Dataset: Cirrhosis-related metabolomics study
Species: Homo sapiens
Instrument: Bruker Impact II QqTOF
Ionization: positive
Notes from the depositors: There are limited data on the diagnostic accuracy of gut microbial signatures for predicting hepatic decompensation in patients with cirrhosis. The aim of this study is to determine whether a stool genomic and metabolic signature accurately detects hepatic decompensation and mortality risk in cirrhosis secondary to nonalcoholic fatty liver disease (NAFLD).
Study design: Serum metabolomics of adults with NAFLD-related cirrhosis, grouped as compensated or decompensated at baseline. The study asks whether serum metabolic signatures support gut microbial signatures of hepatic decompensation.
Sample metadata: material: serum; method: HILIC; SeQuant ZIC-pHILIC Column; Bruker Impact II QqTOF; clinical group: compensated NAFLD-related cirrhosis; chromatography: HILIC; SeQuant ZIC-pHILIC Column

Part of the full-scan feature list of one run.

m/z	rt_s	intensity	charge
382.091	1969	5.3e2	-
172.139	1969	4.7e2	-
340.043	1970	7.2e2	-
297.248	1972	7.1e2	-
496.346	1972	5.4e2	-
244.195	1972	3.9e2	-
528.275	1972	4.4e2	-
419.323	1974	5.2e2	-
133.109	1974	5.2e2	-
126.071	1975	4.4e2	-
128.087	1976	6.4e2	-
376.352	1976	5.8e2	-
393.246	1978	6.4e2	-
388.261	1979	4.8e2	-
376.347	1980	6.7e2	-
269.218	1980	5.1e2	-
561.320	1980	4.7e2	-
137.076	1980	7.6e2	-
435.257	1980	6.9e2	-
73.069	1981	6.9e2	-
89.063	1981	6.2e2	-
325.320	1981	4.6e2	-
345.214	1984	7.6e2	-
493.158	1984	4.0e2	-
124.092	1985	7.2e2	-
420.338	1986	7.0e2	-
115.091	1987	7.2e2	-
344.234	1987	6.7e2	-
159.070	1987	5.1e2	-
110.065	1990	5.7e2	-
561.321	1990	4.8e2	-
628.383	1990	8.3e2	-
313.283	1990	5.5e2	-
128.032	1990	5.0e2	-
428.285	1991	8.8e2	-
359.323	1992	1.4e3	-
166.104	1992	6.9e2	-
226.081	1992	4.9e2	-
185.122	1992	4.9e2	-
124.093	1993	6.8e2	-
211.177	1993	5.3e2	-
91.059	1994	9.9e2	-
325.318	1994	7.8e2	-
168.081	1994	6.4e2	-
244.197	1994	4.8e2	-
283.270	1995	8.7e2	-
339.351	1995	7.6e2	-
382.093	1997	7.7e2	-
416.220	1999	1.2e3	-
723.950	1999	5.0e2	-
269.217	1999	4.8e2	-
128.087	1999	6.9e2	-
251.996	1999	6.2e2	-
181.078	1999	6.0e2	-
435.259	2000	7.3e2	-
239.155	2003	7.7e2	-
119.092	2003	7.5e2	-
240.061	2003	6.3e2	-
86.065	2003	5.3e2	-
255.238	2006	6.2e2	-
344.234	2006	5.9e2	-
141.095	2006	4.4e2	-
311.205	2006	1.2e3	-
153.071	2006	5.0e2	-
411.259	2006	4.3e2	-
314.156	2008	5.6e2	-
229.205	2009	6.9e2	-
163.138	2009	6.3e2	-
124.091	2010	6.8e2	-
452.284	2012	5.7e2	-
304.181	2012	4.4e2	-
100.080	2012	5.2e2	-
628.385	2014	8.9e2	-
347.206	2014	7.2e2	-
420.339	2014	6.4e2	-
561.320	2016	5.2e2	-
73.068	2016	4.4e2	-
128.086	2018	6.3e2	-
312.210	2020	4.6e2	-
171.144	2020	4.0e2	-
313.280	2020	5.9e2	-
419.324	2020	5.5e2	-
283.232	2021	6.7e2	-
126.072	2021	6.5e2	-
382.089	2023	6.6e2	-
166.103	2023	6.6e2	-
251.192	2023	6.5e2	-
229.206	2023	6.0e2	-
297.250	2023	7.2e2	-
345.210	2023	6.1e2	-
171.107	2023	5.2e2	-
134.085	2023	4.9e2	-
155.112	2028	5.0e2	-
296.122	2028	7.4e2	-
110.065	2028	6.3e2	-
89.064	2030	8.0e2	-
663.462	2032	1.2e3	-
251.995	2032	7.5e2	-
124.045	2032	6.6e2	-
314.154	2032	5.8e2	-
